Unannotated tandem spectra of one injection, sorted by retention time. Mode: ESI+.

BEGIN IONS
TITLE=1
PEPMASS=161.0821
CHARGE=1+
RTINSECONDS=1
54.0344 9
66.0343 6
67.0296 6
68.0501 35
79.0295 15
92.0495 9
93.0451 70
95.0607 22
96.0447 28
119.0604 18
120.0558 100
121.0638 33
134.0711 17
161.0822 89
END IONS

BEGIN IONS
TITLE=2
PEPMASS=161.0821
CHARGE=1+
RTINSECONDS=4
54.0345 9
67.0295 4
68.0501 34
79.0295 8
93.0451 67
95.0606 22
96.0446 24
107.0610 5
111.0554 6
119.0604 18
120.0556 81
121.0636 25
134.0710 16
161.0823 100
END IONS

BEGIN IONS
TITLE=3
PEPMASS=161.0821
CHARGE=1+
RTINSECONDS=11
54.0345 7
68.0501 33
79.0295 10
92.0502 5
93.0450 61
95.0610 18
96.0448 23
108.0559 6
111.0557 9
119.0607 21
120.0558 87
121.0639 35
134.0714 25
161.0821 100
END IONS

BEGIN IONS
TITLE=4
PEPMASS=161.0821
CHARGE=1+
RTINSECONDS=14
67.0296 7
68.0500 39
69.0452 5
79.0297 15
93.0451 73
95.0606 27
96.0448 23
119.0605 30
120.0559 75
121.0634 29
134.0713 18
161.0821 100
END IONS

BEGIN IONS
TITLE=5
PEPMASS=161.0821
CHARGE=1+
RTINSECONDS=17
54.0344 11
68.0500 36
69.0456 6
79.0295 11
92.0494 6
93.0451 62
95.0606 22
96.0448 9
119.0604 28
120.0556 73
121.0634 25
132.0550 5
134.0709 13
161.0820 100
END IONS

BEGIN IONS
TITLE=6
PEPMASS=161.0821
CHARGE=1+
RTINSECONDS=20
54.0345 12
67.0297 8
68.0501 41
78.0342 6
79.0295 7
93.0452 63
95.0606 19
96.0448 23
111.0556 18
119.0606 22
120.0558 79
121.0636 27
134.0714 29
161.0824 100
END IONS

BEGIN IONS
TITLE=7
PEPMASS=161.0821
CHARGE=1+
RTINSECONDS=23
54.0344 15
68.0501 40
69.0452 6
79.0295 14
92.0497 14
93.0452 62
95.0607 20
96.0449 30
108.0554 6
119.0603 20
120.0558 91
121.0642 28
134.0715 20
161.0822 100
END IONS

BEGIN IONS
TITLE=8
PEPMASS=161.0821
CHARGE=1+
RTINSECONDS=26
54.0344 7
68.0501 35
69.0453 7
79.0295 17
92.0500 8
93.0451 47
95.0610 17
96.0449 28
108.0556 7
119.0605 15
120.0558 74
121.0641 32
134.0713 16
161.0822 100
END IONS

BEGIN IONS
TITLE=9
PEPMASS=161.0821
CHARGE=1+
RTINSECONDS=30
54.0345 9
68.0500 44
69.0452 7
79.0295 7
82.8951 4
93.0452 59
95.0606 23
96.0447 11
108.0556 6
119.0602 11
120.0557 87
121.0635 10
134.0715 11
161.0822 100
END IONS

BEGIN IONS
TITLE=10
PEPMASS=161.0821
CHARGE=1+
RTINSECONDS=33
54.0345 10
67.0297 7
68.0501 43
79.0295 8
92.0500 10
93.0450 70
95.0608 9
96.0447 34
108.0558 6
119.0605 26
120.0558 93
121.0633 19
134.0715 24
161.0823 100
END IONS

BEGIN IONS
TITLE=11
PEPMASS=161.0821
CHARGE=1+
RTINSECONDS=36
54.0345 18
66.0346 6
68.0501 43
79.0295 7
92.0499 5
93.0452 61
95.0606 18
96.0448 21
111.0553 4
119.0608 21
120.0557 93
121.0633 26
134.0714 24
161.0822 100
END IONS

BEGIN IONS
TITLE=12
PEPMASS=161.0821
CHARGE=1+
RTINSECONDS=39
54.0344 9
56.0214 4
68.0501 43
79.0294 9
93.0452 59
95.0607 6
96.0447 12
108.0559 5
119.0605 10
120.0558 82
121.0635 26
134.0714 25
161.0821 100
END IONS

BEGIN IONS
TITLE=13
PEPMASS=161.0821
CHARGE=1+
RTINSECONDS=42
67.0297 6
68.0500 42
79.0296 7
92.0500 7
93.0452 66
95.0607 18
96.0448 27
107.0607 6
111.0556 7
119.0604 22
120.0558 85
121.0638 33
134.0712 17
161.0823 100
END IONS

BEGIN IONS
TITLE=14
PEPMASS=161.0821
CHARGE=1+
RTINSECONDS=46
54.0344 7
68.0500 37
69.0452 9
79.0294 10
92.0499 5
93.0452 50
95.0607 25
96.0448 26
111.0556 10
119.0609 22
120.0557 78
121.0638 26
134.0715 19
161.0822 100
END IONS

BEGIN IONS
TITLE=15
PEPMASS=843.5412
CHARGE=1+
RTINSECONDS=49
477.2642 5
491.2055 7
492.2115 6
503.2437 100
504.2467 21
521.2543 30
522.2573 7
537.2499 6
565.2440 32
566.2471 8
END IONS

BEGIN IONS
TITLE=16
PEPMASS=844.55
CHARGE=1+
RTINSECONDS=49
477.2661 5
491.2057 8
492.2105 8
503.2437 100
504.2469 54
505.2520 5
521.2545 29
522.2575 17
537.2509 6
538.2537 4
565.2440 30
566.2469 17
END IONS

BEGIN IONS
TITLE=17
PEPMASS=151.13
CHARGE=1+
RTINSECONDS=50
61.0112 100
68.9432 8
69.9344 21
70.9422 11
72.9375 19
90.9479 9
108.0165 7
109.0148 24
120.9404 39
128.9708 31
135.9273 23
138.9507 17
146.9814 45
151.1309 62
END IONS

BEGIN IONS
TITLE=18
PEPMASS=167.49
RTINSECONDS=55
61.0113 22
62.9906 16
71.9299 9
72.9376 9
78.0139 31
79.0217 56
90.9481 17
114.9864 8
116.9094 18
134.9197 100
134.9560 9
150.9510 19
152.9303 35
157.0109 32
END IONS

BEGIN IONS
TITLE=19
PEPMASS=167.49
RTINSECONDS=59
61.0113 26
62.9906 15
71.9299 12
72.9377 9
78.0139 26
79.0217 54
90.9481 17
116.9094 17
134.9198 100
134.9559 8
143.9674 7
150.9511 16
152.9303 34
157.0109 45
END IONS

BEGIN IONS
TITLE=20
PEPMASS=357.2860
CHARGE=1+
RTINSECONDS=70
64.0352 14
96.0810 14
113.1076 7
114.0915 94
131.1179 28
209.1647 22
226.1912 10
227.1752 100
228.1789 9
244.2016 57
322.2477 12
339.2749 13
340.2578 30
357.2859 54
END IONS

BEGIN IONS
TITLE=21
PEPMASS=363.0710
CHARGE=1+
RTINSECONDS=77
121.0284 19
189.0544 9
191.0332 6
192.0415 18
206.0572 12
207.0651 9
219.0650 60
220.0682 6
245.0441 38
247.0601 9
287.0543 6
303.0497 100
304.0523 10
313.0333 6
END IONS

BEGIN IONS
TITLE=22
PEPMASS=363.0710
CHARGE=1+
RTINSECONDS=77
121.0285 25
161.0596 9
189.0545 10
191.0343 6
192.0414 25
206.0576 15
207.0647 11
219.0651 77
220.0686 14
245.0445 39
246.0474 10
247.0596 9
303.0496 100
304.0530 27
END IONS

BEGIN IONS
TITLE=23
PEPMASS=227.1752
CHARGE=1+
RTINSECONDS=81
83.0861 6
100.1124 100
101.1158 4
167.0034 8
167.0702 9
209.1648 14
227.1756 8
END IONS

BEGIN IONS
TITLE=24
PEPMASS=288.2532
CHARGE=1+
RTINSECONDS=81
62.0606 12
69.0704 8
85.0650 4
102.0916 100
123.1169 4
181.9659 4
184.1696 3
202.1799 22
288.2529 38
END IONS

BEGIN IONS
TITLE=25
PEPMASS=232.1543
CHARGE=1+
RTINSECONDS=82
55.0549 5
69.0706 3
96.0810 4
101.0600 6
114.0915 100
115.0755 4
115.0946 5
132.1019 18
214.1435 28
END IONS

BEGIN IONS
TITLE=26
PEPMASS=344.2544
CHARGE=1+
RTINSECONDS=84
89.0600 7
96.0811 6
114.0915 100
115.0946 5
131.1179 19
227.1752 34
228.1593 12
244.2017 14
326.2434 14
327.2255 12
END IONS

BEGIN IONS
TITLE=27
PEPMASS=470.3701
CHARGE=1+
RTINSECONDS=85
96.0811 18
114.0915 100
131.1179 19
209.1648 48
226.1910 19
227.1752 88
244.2018 49
322.2487 35
339.2747 15
340.2590 47
357.2859 49
452.3591 21
453.3432 27
470.3700 61
END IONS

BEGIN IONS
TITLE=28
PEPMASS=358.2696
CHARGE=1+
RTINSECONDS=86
96.0810 9
114.0915 100
131.1180 5
132.1018 10
209.1650 6
227.1752 34
228.1592 42
229.1626 4
245.1858 20
340.2589 8
341.2404 8
358.2687 13
END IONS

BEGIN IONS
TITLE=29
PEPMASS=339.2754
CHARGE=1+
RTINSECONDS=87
69.0705 2
96.0811 11
113.1076 3
114.0914 28
131.1178 2
209.1647 8
226.1908 4
227.1753 13
322.2490 2
339.2752 100
END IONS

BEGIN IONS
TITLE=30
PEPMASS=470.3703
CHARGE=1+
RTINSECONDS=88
64.0418 40
96.0809 20
114.0915 100
131.1180 23
209.1643 45
226.1910 23
227.1753 92
244.2021 57
322.2482 32
340.2587 46
357.2848 50
452.3618 27
453.3450 28
470.3694 60
END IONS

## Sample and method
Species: Euphorbiaceae
Instrument: Q-Exactive Plus
Preparation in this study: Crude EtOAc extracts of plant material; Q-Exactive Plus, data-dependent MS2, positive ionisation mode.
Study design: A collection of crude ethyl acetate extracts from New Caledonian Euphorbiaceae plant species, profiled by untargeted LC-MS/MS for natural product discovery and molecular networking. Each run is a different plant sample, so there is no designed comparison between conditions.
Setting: New Caledonia
Extract: ethyl acetate
Method: Q-Exactive Plus, ddMS2, positive mode
Material: plant crude extract
Data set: New Caledonian Euphorbiaceae part1
Accession: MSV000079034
